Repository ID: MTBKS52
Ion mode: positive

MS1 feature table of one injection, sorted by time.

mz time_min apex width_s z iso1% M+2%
273.166 11.15 5.1e0 4 - - -
109.018 11.15 3.0e0 4 - - -
139.985 11.15 3.4e1 6 - - -
163.992 11.15 3.0e0 3 - - -
169.980 11.16 1.0e1 8 - - -
100.014 11.17 1.1e1 13 - - -
601.273 11.17 9.2e0 6 - - -
601.667 11.17 2.0e0 4 - - -
479.298 11.18 3.7e1 4 - - -
128.955 11.18 3.4e1 7 - - -
258.885 11.18 1.2e1 4 - - -
633.203 11.19 2.2e1 9 - - -
102.130 11.19 7.1e0 5 - - -
295.853 11.19 2.0e0 3 - - -
117.960 11.20 1.1e1 13 - - -
353.267 11.21 3.7e1 5 - - -
143.962 11.21 2.9e1 17 - - -
184.989 11.21 2.3e1 5 - - -
115.965 11.21 2.3e1 10 - - -
315.193 11.21 9.1e0 4 - - -
100.961 11.21 4.1e0 4 - - -
186.001 11.21 3.0e0 4 - - -
164.992 11.22 2.0e0 2 - - -
127.967 11.24 7.1e0 4 - - -
436.153 11.24 3.0e0 4 - - -
111.521 11.25 3.1e1 28 - - -
140.996 11.25 2.1e1 9 - - -
337.273 11.25 2.0e1 5 - - -
278.215 11.25 4.1e0 4 - - -
144.990 11.26 7.6e0 4 - - -
469.235 11.26 1.8e1 4 - - -
532.336 11.26 9.1e0 3 - - -
158.003 11.27 1.6e1 5 - - -
482.339 11.27 8.4e0 5 - - -
101.511 11.27 7.1e0 5 - - -
143.959 11.28 2.3e1 4 - - -
505.264 11.28 2.1e1 5 - - -
334.237 11.28 1.7e1 4 - - -
259.204 11.28 8.1e0 4 - - -
101.075 11.28 7.1e0 4 - - -
258.894 11.29 8.1e0 4 - - -
635.204 11.30 2.0e1 5 - - -
633.186 11.30 1.3e1 3 - - -
111.977 11.30 1.2e1 3 - - -
102.009 11.31 5.1e0 3 - - -
112.973 11.31 7.9e0 4 - - -
102.129 11.31 4.1e0 4 - - -
128.952 11.33 3.1e1 20 - - -
100.508 11.35 3.5e1 48 - - -
507.268 11.36 2.0e1 4 - - -
440.378 11.36 3.0e0 5 - - -
241.885 11.37 2.2e1 9 - - -
469.238 11.37 2.1e1 9 - - -
113.016 11.37 1.8e1 19 - - -
111.983 11.37 1.4e1 2 - - -
275.201 11.37 7.1e0 3 - - -
114.972 11.38 1.1e1 2 - - -
101.071 11.39 8.1e0 5 - - -
101.506 11.39 5.5e0 4 - - -
336.257 11.40 1.7e1 11 - - -
632.189 11.40 1.5e1 6 - - -
158.001 11.40 1.2e1 3 - - -
114.011 11.40 3.0e0 4 - - -
452.245 11.41 2.5e1 7 - - -
333.242 11.41 1.6e1 13 - - -
145.946 11.42 2.0e1 4 - - -
101.075 11.42 1.4e1 5 - - -
145.956 11.42 1.3e1 6 - - -
117.958 11.43 1.3e1 3 - - -
139.990 11.44 3.4e1 5 - - -
581.290 11.44 1.4e1 5 - - -
287.628 11.45 1.3e1 4 - - -
149.958 11.46 8.1e0 4 - - -
155.982 11.46 6.1e0 6 - - -
112.518 11.47 1.7e1 9 - - -
161.975 11.49 4.1e0 5 - - -
100.009 11.50 1.2e1 9 - - -
125.970 11.50 7.1e0 5 - - -
101.508 11.51 7.7e0 14 - - -
354.275 11.52 2.6e1 8 - - -
111.985 11.52 2.0e1 6 - - -
532.350 11.52 1.5e1 5 - - -
153.988 11.52 8.5e0 4 - - -
102.128 11.52 6.1e0 7 - - -
261.220 11.53 2.1e1 4 - - -
117.964 11.53 1.2e1 5 - - -
182.978 11.53 2.7e1 4 - - -
108.963 11.53 4.1e0 4 - - -
634.169 11.54 5.1e0 4 - - -
156.991 11.55 1.0e1 5 - - -
507.280 11.56 1.0e1 3 - - -
523.279 11.57 1.6e1 4 - - -
546.348 11.57 6.1e0 5 - - -
146.974 11.57 3.0e0 3 - - -
186.966 11.58 3.6e1 3 - - -
184.988 11.58 3.3e1 20 - - -
488.245 11.58 1.0e1 3 - - -
335.258 11.59 3.5e1 18 - - -
480.297 11.59 1.0e1 7 - - -
115.968 11.59 2.2e1 7 - - -
